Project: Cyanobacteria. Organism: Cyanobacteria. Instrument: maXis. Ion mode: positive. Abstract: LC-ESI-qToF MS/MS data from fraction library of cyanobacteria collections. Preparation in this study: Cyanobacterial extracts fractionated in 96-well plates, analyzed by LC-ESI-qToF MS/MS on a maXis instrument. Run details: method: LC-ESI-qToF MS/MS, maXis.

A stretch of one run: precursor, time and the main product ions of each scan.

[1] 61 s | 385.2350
• 385.233 / 999
• 324.326 / 139
• 295.199 / 134
• 214.919 / 133
• 383.311 / 76
• 341.230 / 68
• 383.274 / 60
• 383.187 / 58
• 186.922 / 53
• 296.198 / 50
• 133.093 / 49
• 323.229 / 47
• 325.329 / 46
• 313.202 / 42
• 352.127 / 42
• 351.224 / 41
• 282.865 / 40
• 279.165 / 39
• 315.106 / 39
• 238.199 / 39
• 383.234 / 39
• 176.006 / 38
• 252.934 / 38
• 261.945 / 37
• 136.921 / 36
• 160.099 / 36
• 332.234 / 36
• 346.273 / 36

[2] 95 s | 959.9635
• 959.969 / 999
• 957.997 / 216
• 831.957 / 58
• 832.893 / 55
• 778.471 / 52
• 875.792 / 52
• 481.506 / 51
• 547.988 / 51
• 133.993 / 49
• 198.113 / 48
• 795.179 / 48
• 828.046 / 47
• 129.049 / 46
• 670.120 / 45
• 714.793 / 45
• 769.953 / 45
• 886.905 / 45
• 301.140 / 40
• 849.784 / 39
• 940.850 / 39

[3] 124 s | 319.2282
• 162.974 / 999
• 240.987 / 201
• 180.981 / 169
• 282.111 / 127
• 147.952 / 117
• 164.989 / 115
• 204.011 / 113
• 230.893 / 113
• 203.985 / 100
• 317.120 / 92
• 241.927 / 88
• 110.093 / 86
• 151.059 / 84
• 154.969 / 80
• 241.046 / 80
• 155.013 / 76
• 257.011 / 76
• 259.137 / 74
• 243.065 / 70
• 204.126 / 48

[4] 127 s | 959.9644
• 959.964 / 999
• 463.870 / 57
• 438.012 / 56
• 958.006 / 54
• 480.489 / 51
• 940.998 / 51
• 763.826 / 49
• 496.984 / 45
• 733.716 / 44
• 876.305 / 44
• 958.188 / 44
• 676.783 / 43
• 791.363 / 43
• 835.843 / 43
• 958.077 / 43
• 795.730 / 41
• 913.400 / 40
• 914.953 / 40
• 642.714 / 39
• 655.701 / 39
• 825.192 / 39
• 843.525 / 39
• 742.817 / 38

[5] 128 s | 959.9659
• 959.963 / 999
• 958.000 / 320
• 840.152 / 58
• 870.957 / 53
• 829.984 / 49
• 788.705 / 48
• 478.027 / 46
• 860.364 / 46
• 321.961 / 45
• 919.853 / 45
• 839.938 / 44
• 910.058 / 43
• 924.331 / 43
• 838.670 / 40
• 872.985 / 40
• 789.997 / 39
• 436.925 / 38
• 786.588 / 38
• 826.810 / 38

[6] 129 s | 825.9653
• 825.965 / 999
• 693.919 / 103
• 738.121 / 103
• 701.732 / 89
• 583.924 / 86
• 684.014 / 79
• 417.961 / 77
• 782.018 / 72
• 583.314 / 67
• 418.967 / 61
• 469.890 / 61
• 582.958 / 61
• 694.955 / 53

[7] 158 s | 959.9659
• 959.969 / 999
• 957.980 / 123
• 330.101 / 66
• 804.896 / 56
• 422.003 / 53
• 846.886 / 53
• 548.785 / 52
• 762.973 / 52
• 314.993 / 51
• 795.842 / 51
• 593.981 / 50
• 868.152 / 50
• 268.156 / 49
• 413.271 / 49
• 605.801 / 47
• 758.680 / 47
• 818.385 / 47
• 755.318 / 46
• 846.787 / 46
• 958.071 / 46
• 916.277 / 45
• 646.038 / 44

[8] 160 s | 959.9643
• 959.965 / 999
• 957.997 / 203
• 650.960 / 74
• 879.778 / 74
• 705.929 / 72
• 135.001 / 71
• 724.708 / 69
• 462.358 / 68
• 122.052 / 66
• 691.970 / 66
• 728.936 / 66
• 156.992 / 65
• 340.986 / 63
• 459.034 / 62
• 486.857 / 59
• 750.758 / 58
• 792.993 / 58
• 836.717 / 58
• 872.973 / 58
• 590.832 / 56
• 947.339 / 56
• 437.025 / 55
• 441.195 / 55
• 624.713 / 55
• 764.854 / 55
• 915.952 / 55
• 886.722 / 53
• 763.033 / 52

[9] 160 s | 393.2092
• 393.209 / 999
• 149.020 / 125
• 286.900 / 75
• 235.944 / 71
• 292.013 / 69
• 79.102 / 66
• 164.920 / 66
• 153.989 / 65
• 282.317 / 63
• 237.923 / 57
• 132.983 / 56
• 197.109 / 56
• 219.029 / 54
• 239.913 / 53
• 313.184 / 53
• 252.962 / 51
• 357.913 / 51
• 359.115 / 51

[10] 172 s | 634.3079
• 616.298 / 999
• 618.296 / 529
• 634.309 / 513
• 617.300 / 359
• 244.135 / 279
• 548.293 / 201
• 566.315 / 156
• 537.306 / 143
• 549.302 / 140
• 614.327 / 138
• 265.156 / 125
• 314.197 / 122
• 285.143 / 107
• 619.293 / 107
• 631.307 / 100
• 620.305 / 88
• 441.088 / 87
• 360.176 / 85
• 233.933 / 84
• 352.194 / 84
• 558.490 / 84
• 157.114 / 82
• 185.049 / 82
• 118.086 / 79
• 312.131 / 79
• 613.334 / 79
• 184.096 / 78
• 199.109 / 78

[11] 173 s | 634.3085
• 616.296 / 999
• 618.294 / 342
• 634.308 / 277
• 617.301 / 269
• 548.298 / 104
• 332.157 / 99
• 244.134 / 76
• 184.098 / 75
• 224.049 / 72
• 619.302 / 68
• 124.040 / 51
• 549.296 / 47
• 314.198 / 42
• 296.186 / 42
• 173.106 / 37
• 265.165 / 37
• 566.320 / 37
• 586.263 / 36
• 226.045 / 36
• 174.109 / 35
• 580.304 / 35
• 329.173 / 34
• 584.083 / 34
• 605.262 / 32
• 551.240 / 32
• 528.979 / 31
• 252.114 / 31
• 531.018 / 31

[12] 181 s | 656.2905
• 656.291 / 999
• 325.136 / 207
• 620.315 / 104
• 535.260 / 74
• 573.254 / 65
• 242.100 / 57
• 327.154 / 38
• 410.191 / 33
• 329.170 / 31
• 622.313 / 30
• 621.301 / 28
• 353.147 / 25
• 654.345 / 25
• 491.235 / 23
• 326.140 / 23
• 480.196 / 22
• 307.128 / 22
• 574.254 / 22
• 279.138 / 21
• 142.048 / 21
• 330.165 / 20
• 376.099 / 19
• 351.211 / 18
• 615.920 / 18
• 189.127 / 18
• 536.259 / 17
• 616.903 / 17
• 435.179 / 17

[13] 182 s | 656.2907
• 656.291 / 999
• 325.139 / 529
• 326.138 / 163
• 620.311 / 162
• 535.264 / 161
• 410.188 / 126
• 573.250 / 87
• 242.099 / 82
• 536.270 / 80
• 142.049 / 58
• 307.126 / 58
• 621.320 / 56
• 537.285 / 51
• 224.093 / 44
• 576.289 / 43
• 620.370 / 41
• 473.261 / 41
• 279.143 / 38
• 503.239 / 37
• 504.234 / 37
• 574.251 / 37
• 321.148 / 36
• 284.132 / 35
• 327.149 / 34
• 237.076 / 32
• 335.172 / 32
• 281.108 / 30
• 494.240 / 30

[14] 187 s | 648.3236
• 630.314 / 999
• 631.313 / 444
• 632.310 / 313
• 633.318 / 199
• 648.327 / 189
• 628.297 / 91
• 198.109 / 90
• 170.121 / 70
• 332.169 / 66
• 280.111 / 60
• 244.133 / 60
• 346.111 / 60
• 224.045 / 54
• 348.131 / 54
• 327.149 / 53
• 216.126 / 52
• 634.324 / 52
• 265.162 / 51
• 225.050 / 47
• 226.042 / 46
• 539.065 / 45
• 563.307 / 45
• 564.316 / 44
• 629.297 / 44
• 162.096 / 43
• 311.903 / 43
• 630.415 / 41
• 236.109 / 40

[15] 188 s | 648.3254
• 630.315 / 999
• 631.316 / 558
• 632.310 / 458
• 648.327 / 278
• 633.314 / 144
• 332.164 / 110
• 224.047 / 110
• 244.133 / 86
• 198.111 / 85
• 264.161 / 74
• 562.310 / 66
• 280.115 / 58
• 226.053 / 46
• 598.301 / 46
• 634.304 / 45
• 632.402 / 40
• 629.352 / 39
• 265.164 / 35
• 104.070 / 34
• 299.162 / 34
• 283.157 / 32
• 563.313 / 31
• 170.118 / 31
• 239.146 / 29
• 298.123 / 28
• 629.296 / 28
• 254.131 / 28
• 282.105 / 27

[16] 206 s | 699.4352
• 311.153 / 999
• 369.193 / 540
• 351.186 / 516
• 699.431 / 421
• 293.142 / 335
• 333.172 / 329
• 263.127 / 251
• 329.160 / 236
• 275.130 / 210
• 370.195 / 201
• 307.154 / 169
• 349.172 / 166
• 353.241 / 160
• 334.182 / 146
• 243.087 / 144
• 627.103 / 142
• 279.130 / 136
• 387.204 / 136
• 385.191 / 134
• 309.134 / 127
• 529.103 / 123
• 684.347 / 123
• 247.134 / 119
• 494.679 / 119
• 561.200 / 119
• 223.103 / 117
• 312.155 / 117
• 380.228 / 113

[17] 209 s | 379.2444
• 379.245 / 999
• 377.231 / 158
• 319.150 / 113
• 293.140 / 105
• 303.160 / 83
• 213.073 / 79
• 139.025 / 76
• 279.032 / 75
• 139.046 / 73
• 235.168 / 73
• 303.226 / 73
• 245.161 / 70
• 298.228 / 69
• 98.066 / 67
• 187.115 / 64
• 254.189 / 64
• 317.187 / 64
• 156.086 / 63
• 236.039 / 63
• 313.141 / 63
• 121.067 / 61
• 341.153 / 61
• 377.193 / 61
• 141.067 / 60
• 151.035 / 60
• 175.073 / 60
• 233.131 / 60
• 279.122 / 60

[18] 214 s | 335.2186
• 335.220 / 999
• 333.204 / 683
• 257.982 / 162
• 179.964 / 102
• 301.213 / 97
• 197.976 / 66
• 295.283 / 63
• 249.150 / 56
• 258.277 / 51
• 333.161 / 49
• 317.206 / 44
• 282.089 / 43
• 125.094 / 40
• 134.129 / 40
• 291.083 / 39
• 174.089 / 37
• 132.097 / 36
• 129.946 / 36
• 204.088 / 35
• 91.057 / 34
• 109.060 / 34
• 192.086 / 34
• 227.140 / 34
• 257.116 / 34
• 170.958 / 34
• 193.122 / 34
• 201.164 / 34
• 260.250 / 34

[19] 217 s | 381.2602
• 381.261 / 999
• 379.248 / 678
• 379.207 / 346
• 195.101 / 156
• 303.155 / 138
• 259.189 / 119
• 378.263 / 111
• 227.086 / 110
• 197.078 / 108
• 301.138 / 108
• 167.146 / 104
• 219.102 / 104
• 227.156 / 104
• 250.077 / 104
• 234.134 / 102
• 239.087 / 102
• 101.065 / 100
• 107.084 / 100
• 312.202 / 100
• 319.207 / 100
• 265.108 / 98
• 321.109 / 98
• 375.173 / 94
• 349.190 / 92
• 210.100 / 90
• 208.988 / 88
• 281.168 / 88
• 302.049 / 88

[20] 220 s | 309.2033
• 309.204 / 999
• 275.202 / 398
• 230.955 / 251
• 230.247 / 204
• 125.023 / 193
• 291.195 / 172
• 152.945 / 147
• 293.208 / 142
• 228.127 / 106
• 257.190 / 104
• 276.194 / 101
• 136.974 / 93
• 131.082 / 91
• 220.167 / 91
• 171.098 / 86
• 232.956 / 85
• 139.079 / 76
• 291.232 / 73
• 137.099 / 70
• 248.979 / 69
• 249.184 / 69
• 113.064 / 68
• 137.893 / 68
• 151.118 / 68
• 294.214 / 68
• 188.963 / 67
• 226.098 / 67
• 268.103 / 67

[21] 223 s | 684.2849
• 684.286 / 999
• 599.226 / 235
• 600.244 / 216
• 601.230 / 196
• 480.166 / 159
• 583.219 / 155
• 369.118 / 131
• 443.180 / 128
• 185.803 / 118
• 341.170 / 118
• 467.309 / 118
• 539.244 / 110
• 191.929 / 106
• 226.128 / 102
• 252.099 / 102
• 593.195 / 100
• 404.177 / 96
• 578.536 / 96
• 398.038 / 94
• 566.138 / 94
• 181.104 / 90
• 452.038 / 90
• 240.996 / 88
• 298.118 / 88
• 553.265 / 88
• 556.237 / 88
• 666.276 / 88
• 581.114 / 86

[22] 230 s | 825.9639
• 825.973 / 999
• 437.194 / 745
• 438.197 / 403
• 822.013 / 147
• 476.097 / 146
• 439.204 / 100
• 412.236 / 97
• 437.254 / 89
• 453.169 / 89
• 484.117 / 89
• 431.075 / 87
• 243.950 / 80
• 761.319 / 79
• 279.142 / 77
• 405.259 / 77
• 411.190 / 77
• 455.158 / 77
• 461.084 / 77
• 134.999 / 75
• 308.216 / 75
• 390.158 / 75
• 439.300 / 75
• 469.235 / 75
• 711.063 / 75
• 819.918 / 75
• 264.891 / 74
• 385.275 / 74
• 395.000 / 74

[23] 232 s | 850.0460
• 437.192 / 999
• 808.000 / 421
• 438.194 / 187
• 809.016 / 173
• 850.047 / 149
• 320.909 / 95
• 664.234 / 87
• 347.148 / 85
• 647.714 / 78
• 737.965 / 78
• 779.743 / 78
• 499.067 / 76
• 685.264 / 76
• 458.050 / 74
• 587.542 / 74
• 718.608 / 74
• 334.232 / 71
• 472.145 / 71
• 513.220 / 71
• 848.271 / 71
• 372.161 / 69
• 589.073 / 69
• 780.533 / 69
• 253.057 / 67
• 382.117 / 67
• 436.172 / 67
• 514.054 / 67
• 605.890 / 67

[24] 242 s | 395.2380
• 195.100 / 999
• 223.131 / 421
• 393.211 / 238
• 241.141 / 226
• 357.210 / 163
• 395.241 / 150
• 198.068 / 126
• 309.917 / 119
• 210.107 / 117
• 181.043 / 114
• 155.085 / 107
• 177.096 / 105
• 326.102 / 105
• 315.873 / 101
• 351.187 / 101
• 134.977 / 99
• 141.048 / 98
• 284.075 / 98
• 118.079 / 96
• 253.092 / 96
• 345.100 / 96
• 281.054 / 94
• 247.012 / 92
• 124.936 / 90
• 53.999 / 89
• 225.073 / 89
• 360.803 / 89
• 253.127 / 87

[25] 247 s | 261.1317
• 261.133 / 999
• 259.288 / 146
• 222.014 / 106
• 259.122 / 106
• 259.174 / 99
• 208.122 / 92
• 212.034 / 86
• 218.949 / 79
• 183.011 / 76
• 174.003 / 75
• 137.100 / 74
• 115.958 / 71
• 175.084 / 68
• 259.211 / 67
• 109.104 / 65
• 112.118 / 64
• 134.958 / 64
• 177.806 / 64
• 189.168 / 64
• 211.061 / 64
• 218.137 / 64
• 177.027 / 62
• 165.135 / 61
• 185.049 / 61
• 138.989 / 59
• 152.978 / 59
• 163.110 / 59
• 241.135 / 59

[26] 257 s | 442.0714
• 442.072 / 999
• 157.042 / 233
• 358.235 / 148
• 359.235 / 129
• 408.067 / 126
• 267.085 / 96
• 440.247 / 95
• 440.024 / 87
• 439.251 / 86
• 336.255 / 84
• 440.091 / 84
• 198.079 / 80
• 140.076 / 79
• 406.089 / 79
• 371.903 / 77
• 201.099 / 72
• 91.059 / 68
• 139.034 / 68
• 318.041 / 66
• 349.157 / 66
• 350.143 / 66
• 305.033 / 65
• 189.083 / 64
• 194.100 / 64
• 211.113 / 64
• 231.056 / 64
• 309.979 / 64
• 151.072 / 63

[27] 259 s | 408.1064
• 408.108 / 999
• 406.096 / 257
• 331.189 / 209
• 333.198 / 126
• 248.063 / 122
• 405.259 / 105
• 330.122 / 99
• 352.024 / 97
• 175.107 / 84
• 391.117 / 83
• 390.102 / 79
• 211.062 / 77
• 327.100 / 77
• 267.140 / 76
• 270.973 / 76
• 283.214 / 74
• 275.011 / 71
• 129.006 / 70
• 160.972 / 70
• 250.046 / 70
• 368.099 / 70
• 406.274 / 70
• 117.079 / 68
• 332.192 / 68
• 115.043 / 67
• 121.091 / 67
• 149.021 / 67
• 229.064 / 67

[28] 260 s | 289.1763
• 289.177 / 999
• 273.211 / 163
• 155.085 / 105
• 158.117 / 104
• 287.160 / 79
• 287.200 / 74
• 159.079 / 72
• 201.865 / 72
• 287.091 / 72
• 95.087 / 71
• 229.124 / 71
• 241.151 / 71
• 144.102 / 67
• 154.934 / 67
• 215.991 / 67
• 121.065 / 66
• 273.182 / 65
• 213.026 / 62
• 251.196 / 62
• 127.036 / 61
• 101.008 / 60
• 163.973 / 60
• 156.056 / 58
• 164.034 / 58
• 151.028 / 57
• 178.941 / 57
• 233.088 / 57
• 269.102 / 57

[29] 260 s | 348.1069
• 310.132 / 999
• 312.131 / 570
• 346.111 / 440
• 348.109 / 236
• 311.135 / 209
• 313.138 / 137
• 305.139 / 101
• 309.952 / 92
• 272.955 / 87
• 307.263 / 86
• 323.148 / 82
• 265.147 / 81
• 267.075 / 81
• 291.075 / 81
• 135.115 / 79
• 324.165 / 74
• 156.887 / 71
• 163.026 / 71
• 346.325 / 71
• 144.101 / 68
• 221.113 / 68
• 314.127 / 66
• 132.049 / 64
• 139.027 / 64
• 143.109 / 64
• 249.147 / 64
• 252.890 / 64
• 175.998 / 63

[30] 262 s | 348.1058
• 310.133 / 999
• 312.132 / 483
• 348.106 / 358
• 346.109 / 260
• 311.135 / 179
• 313.133 / 135
• 314.129 / 77
• 238.115 / 52
• 195.096 / 48
• 240.110 / 31
• 286.101 / 25
• 251.126 / 25
• 261.069 / 22
• 305.082 / 22
• 291.168 / 21
• 296.355 / 21
• 166.095 / 21
• 134.064 / 20
• 233.124 / 20
• 57.935 / 19
• 117.996 / 19
• 303.154 / 19
• 318.656 / 19
• 248.820 / 19
• 307.169 / 19
• 345.244 / 19
• 274.117 / 18
• 282.907 / 18

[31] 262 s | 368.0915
• 332.116 / 999
• 334.112 / 378
• 333.115 / 174
• 335.115 / 145
• 103.055 / 95
• 248.914 / 93
• 302.111 / 92
• 289.227 / 87
• 331.128 / 87
• 127.011 / 85
• 184.885 / 85
• 286.098 / 82
• 253.057 / 79
• 309.080 / 79
• 307.158 / 76
• 366.096 / 74
• 226.232 / 71
• 130.073 / 70
• 194.058 / 70
• 115.008 / 68
• 193.039 / 68
• 226.119 / 68
• 105.069 / 66
• 145.059 / 65
• 115.051 / 63
• 189.094 / 63
• 258.279 / 63
• 366.171 / 62

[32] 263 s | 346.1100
• 310.134 / 999
• 346.109 / 530
• 312.130 / 378
• 311.137 / 110
• 313.134 / 74
• 276.098 / 26
• 151.120 / 24
• 106.003 / 23
• 306.123 / 23
• 103.006 / 23
• 220.784 / 23
• 218.037 / 22
• 266.100 / 22
• 134.039 / 22
• 310.730 / 22
• 312.219 / 21
• 319.093 / 21
• 131.081 / 19
• 201.110 / 19
• 222.168 / 19
• 91.061 / 19
• 111.079 / 19
• 202.241 / 19
• 331.273 / 19
• 157.122 / 19
• 171.106 / 19
• 140.113 / 18
• 149.129 / 18

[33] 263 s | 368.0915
• 332.115 / 999
• 334.110 / 421
• 333.118 / 137
• 214.915 / 131
• 314.167 / 96
• 285.163 / 92
• 159.116 / 89
• 301.171 / 85
• 236.063 / 84
• 321.376 / 84
• 140.151 / 82
• 154.076 / 80
• 129.056 / 77
• 267.173 / 77
• 265.111 / 75
• 325.190 / 72
• 111.121 / 70
• 141.055 / 70
• 289.183 / 70
• 326.984 / 70
• 165.068 / 69
• 128.063 / 64
• 351.220 / 64
• 107.967 / 62
• 286.313 / 62
• 233.085 / 60
• 291.200 / 60
• 335.117 / 45

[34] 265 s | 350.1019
• 312.130 / 999
• 350.103 / 843
• 348.103 / 748
• 310.134 / 460
• 314.126 / 253
• 313.131 / 206
• 165.941 / 95
• 136.044 / 86
• 196.112 / 83
• 294.132 / 83
• 216.916 / 81
• 195.095 / 78
• 232.071 / 78
• 332.118 / 78
• 264.098 / 76
• 271.120 / 76
• 107.084 / 75
• 166.098 / 75
• 311.133 / 75
• 167.066 / 73
• 214.988 / 73
• 315.131 / 73
• 344.727 / 73
• 228.908 / 66
• 261.298 / 66
• 305.138 / 66
• 240.113 / 65
• 340.208 / 65

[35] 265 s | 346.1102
• 310.133 / 999
• 346.111 / 576
• 312.130 / 557
• 311.137 / 287
• 313.128 / 130
• 144.094 / 66
• 249.185 / 65
• 107.084 / 64
• 302.069 / 59
• 319.050 / 59
• 135.112 / 55
• 197.134 / 55
• 238.113 / 54
• 64.917 / 51
• 187.102 / 51
• 269.125 / 51
• 308.149 / 51
• 101.016 / 50
• 108.959 / 50
• 225.147 / 50
• 257.155 / 50
• 97.055 / 49
• 135.840 / 49
• 136.988 / 48
• 143.057 / 48
• 213.165 / 48
• 161.098 / 45
• 259.137 / 45

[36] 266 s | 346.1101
• 310.134 / 999
• 312.131 / 532
• 346.110 / 481
• 311.137 / 143
• 313.135 / 58
• 292.125 / 27
• 323.148 / 20
• 266.152 / 19
• 95.088 / 16
• 240.106 / 14
• 176.080 / 13
• 105.106 / 13
• 229.106 / 13
• 236.017 / 13
• 303.139 / 13
• 310.023 / 13
• 109.100 / 12
• 164.981 / 12
• 238.114 / 12
• 239.125 / 12
• 239.152 / 12
• 276.158 / 12
• 139.108 / 12
• 288.003 / 12
• 208.022 / 12
• 240.009 / 12
• 107.088 / 11
• 269.308 / 11

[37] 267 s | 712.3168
• 332.116 / 999
• 334.112 / 546
• 712.315 / 544
• 368.094 / 526
• 370.085 / 405
• 627.271 / 289
• 333.125 / 240
• 629.265 / 195
• 369.096 / 184
• 628.281 / 168
• 596.510 / 141
• 471.199 / 137
• 243.105 / 134
• 252.203 / 134
• 709.180 / 125
• 658.440 / 123
• 384.146 / 121
• 453.126 / 121
• 450.322 / 119
• 444.089 / 116
• 259.051 / 114
• 609.259 / 114
• 224.088 / 107
• 432.026 / 107
• 682.295 / 107
• 695.351 / 107
• 588.903 / 105
• 475.194 / 101

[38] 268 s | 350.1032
• 312.132 / 999
• 350.103 / 848
• 348.104 / 371
• 310.135 / 240
• 314.129 / 177
• 313.132 / 126
• 311.135 / 116
• 195.103 / 49
• 315.130 / 43
• 240.117 / 34
• 332.263 / 29
• 331.261 / 23
• 313.680 / 22
• 105.096 / 21
• 290.142 / 21
• 196.103 / 20
• 110.957 / 20
• 312.905 / 20
• 310.190 / 19
• 172.120 / 19
• 261.221 / 19
• 91.053 / 19
• 188.034 / 19
• 330.104 / 19
• 102.984 / 18
• 121.104 / 18
• 179.106 / 18
• 251.067 / 18

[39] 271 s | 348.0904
• 348.091 / 999
• 310.132 / 211
• 312.129 / 162
• 346.116 / 78
• 345.240 / 51
• 281.201 / 47
• 308.974 / 46
• 214.989 / 44
• 240.033 / 44
• 299.161 / 44
• 263.090 / 43
• 332.278 / 43
• 325.162 / 42
• 110.102 / 41
• 112.979 / 41
• 305.246 / 41
• 221.110 / 40
• 306.120 / 40
• 346.062 / 40
• 269.040 / 40
• 291.167 / 40
• 229.091 / 39
• 195.094 / 38
• 217.115 / 36
• 151.070 / 35
• 313.132 / 35
• 162.978 / 34
• 230.195 / 34

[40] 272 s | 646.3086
• 596.272 / 999
• 628.297 / 548
• 629.300 / 525
• 597.276 / 321
• 630.294 / 279
• 646.310 / 247
• 230.157 / 218
• 333.217 / 216
• 292.111 / 184
• 310.126 / 184
• 598.273 / 183
• 359.194 / 161
• 616.283 / 160
• 561.297 / 141
• 429.239 / 140
• 174.118 / 138
• 231.151 / 138
• 560.299 / 129
• 331.203 / 123
• 228.136 / 118
• 274.142 / 115
• 256.137 / 112
• 334.213 / 110
• 266.132 / 107
• 264.119 / 104
• 268.127 / 103
• 293.113 / 98
• 594.286 / 97

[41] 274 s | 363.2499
• 363.251 / 999
• 317.209 / 183
• 361.232 / 137
• 299.198 / 108
• 345.239 / 84
• 282.902 / 32
• 346.244 / 31
• 333.665 / 28
• 141.029 / 26
• 153.050 / 26
• 288.094 / 24
• 342.134 / 23
• 141.071 / 22
• 259.977 / 22
• 329.259 / 22
• 360.146 / 22
• 109.062 / 21
• 238.039 / 21
• 102.021 / 20
• 105.069 / 20
• 130.889 / 20
• 251.123 / 20
• 293.003 / 20
• 323.381 / 20
• 142.078 / 20
• 283.103 / 19
• 300.199 / 19
• 321.212 / 19

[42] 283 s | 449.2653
• 449.266 / 999
• 173.021 / 167
• 446.072 / 99
• 412.119 / 78
• 447.066 / 71
• 410.112 / 66
• 238.015 / 56
• 142.085 / 55
• 327.938 / 54
• 340.112 / 50
• 410.726 / 50
• 361.162 / 49
• 383.164 / 49
• 238.141 / 46
• 418.063 / 46
• 232.957 / 45
• 193.155 / 44
• 229.074 / 44
• 271.196 / 44
• 380.073 / 43
• 191.037 / 41
• 430.018 / 40
• 198.057 / 39
• 201.161 / 39
• 415.904 / 38

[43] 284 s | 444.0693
• 444.070 / 999
• 442.071 / 725
• 406.097 / 42
• 363.250 / 38
• 364.256 / 31
• 408.101 / 30
• 441.297 / 16
• 372.133 / 15
• 229.978 / 14
• 299.123 / 14
• 307.036 / 13
• 407.093 / 13
• 442.217 / 13
• 404.994 / 12
• 157.099 / 12
• 200.073 / 12
• 393.826 / 12
• 173.020 / 11
• 229.106 / 11
• 408.145 / 11
• 440.237 / 11
• 441.087 / 11
• 127.054 / 10
• 350.162 / 10
• 299.147 / 10
• 324.133 / 10
• 402.407 / 10
• 413.142 / 10

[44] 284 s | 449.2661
• 449.265 / 999
• 173.021 / 295
• 446.070 / 241
• 447.064 / 162
• 412.133 / 92
• 175.070 / 77
• 379.065 / 73
• 385.229 / 73
• 364.267 / 68
• 131.085 / 67
• 165.998 / 67
• 363.249 / 67
• 110.056 / 65
• 51.979 / 63
• 361.000 / 63
• 419.069 / 63
• 356.187 / 62
• 200.014 / 60
• 164.157 / 59
• 263.141 / 59
• 363.128 / 56
• 297.075 / 55
• 349.164 / 55
• 372.176 / 55
• 373.136 / 55
• 381.137 / 55
• 270.858 / 54
• 416.124 / 54

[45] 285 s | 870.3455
• 449.265 / 999
• 444.068 / 906
• 442.071 / 677
• 446.070 / 445
• 450.104 / 389
• 450.268 / 363
• 445.067 / 344
• 173.023 / 300
• 447.078 / 281
• 448.094 / 262
• 406.093 / 154
• 452.087 / 147
• 412.125 / 143
• 451.110 / 141
• 443.071 / 138
• 451.276 / 134
• 449.092 / 132
• 450.056 / 117
• 385.157 / 112
• 444.002 / 106
• 426.229 / 102
• 452.292 / 99
• 741.028 / 97
• 828.986 / 97
• 384.166 / 93
• 543.093 / 93
• 385.056 / 89
• 410.105 / 89

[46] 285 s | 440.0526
• 440.055 / 999
• 363.251 / 547
• 438.036 / 372
• 437.191 / 336
• 406.085 / 261
• 358.237 / 230
• 408.040 / 186
• 199.800 / 175
• 337.994 / 161
• 95.050 / 153
• 183.049 / 139
• 340.094 / 139
• 322.097 / 136
• 334.189 / 136
• 438.198 / 136
• 364.247 / 133
• 305.180 / 130
• 173.948 / 128
• 91.049 / 125
• 157.044 / 125
• 212.074 / 125
• 317.207 / 125
• 333.175 / 125
• 217.042 / 119
• 331.165 / 119
• 171.080 / 117
• 178.072 / 117
• 403.082 / 117

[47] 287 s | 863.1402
• 442.066 / 999
• 444.067 / 929
• 446.069 / 393
• 440.054 / 380
• 445.071 / 237
• 443.066 / 218
• 441.062 / 129
• 406.094 / 82
• 447.073 / 80
• 448.090 / 61
• 408.097 / 54
• 448.097 / 54
• 449.266 / 39
• 482.118 / 37
• 789.097 / 34
• 438.049 / 32
• 741.987 / 32
• 436.077 / 31
• 445.970 / 31
• 576.236 / 31
• 837.328 / 31
• 410.111 / 28
• 411.098 / 28
• 414.923 / 28
• 461.092 / 28
• 567.133 / 28
• 309.202 / 28
• 460.046 / 28

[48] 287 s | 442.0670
• 442.067 / 999
• 440.056 / 595
• 363.250 / 115
• 364.253 / 35
• 406.096 / 21
• 200.064 / 15
• 359.239 / 13
• 410.131 / 12
• 440.133 / 11
• 408.054 / 11
• 365.263 / 10
• 408.093 / 10
• 405.079 / 10
• 360.135 / 9
• 211.869 / 9
• 262.077 / 9
• 91.868 / 8
• 253.197 / 8
• 363.185 / 8
• 383.055 / 8
• 197.045 / 8
• 283.210 / 8
• 315.175 / 8
• 392.074 / 8
• 159.036 / 8
• 163.032 / 8
• 362.179 / 8
• 409.101 / 8

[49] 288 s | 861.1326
• 442.065 / 999
• 444.065 / 887
• 440.055 / 656
• 443.065 / 249
• 441.059 / 153
• 445.070 / 139
• 446.067 / 138
• 448.100 / 78
• 406.099 / 77
• 410.112 / 50
• 408.083 / 48
• 440.114 / 43
• 437.196 / 37
• 449.265 / 35
• 407.099 / 34
• 447.086 / 33
• 442.828 / 32
• 447.943 / 32
• 264.134 / 32
• 278.156 / 28
• 315.827 / 27
• 442.159 / 26
• 385.267 / 25
• 409.106 / 25
• 444.200 / 25
• 443.331 / 25
• 374.146 / 24
• 462.101 / 24

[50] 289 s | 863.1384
• 444.068 / 999
• 442.066 / 990
• 440.057 / 390
• 446.067 / 329
• 443.066 / 256
• 445.070 / 209
• 441.058 / 143
• 406.095 / 105
• 447.075 / 57
• 448.093 / 56
• 408.094 / 43
• 164.981 / 31
• 521.199 / 31
• 410.125 / 29
• 438.187 / 27
• 449.254 / 26
• 412.131 / 26
• 498.022 / 25
• 450.056 / 24
• 443.157 / 23
• 456.999 / 23
• 437.196 / 21
• 439.233 / 21
• 170.064 / 20
• 414.146 / 20
• 442.144 / 20
• 411.132 / 19
• 562.201 / 19

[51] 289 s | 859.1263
• 442.064 / 999
• 440.055 / 787
• 444.066 / 556
• 443.071 / 195
• 441.056 / 173
• 445.066 / 88
• 446.085 / 53
• 406.094 / 50
• 446.067 / 49
• 444.996 / 41
• 437.196 / 40
• 447.059 / 34
• 438.195 / 33
• 436.318 / 29
• 273.182 / 26
• 408.094 / 25
• 444.162 / 24
• 444.338 / 24
• 495.042 / 23
• 315.364 / 23
• 373.133 / 23
• 375.177 / 22
• 448.821 / 22
• 440.203 / 21
• 448.109 / 21
• 795.949 / 21
• 443.768 / 20
• 544.732 / 20
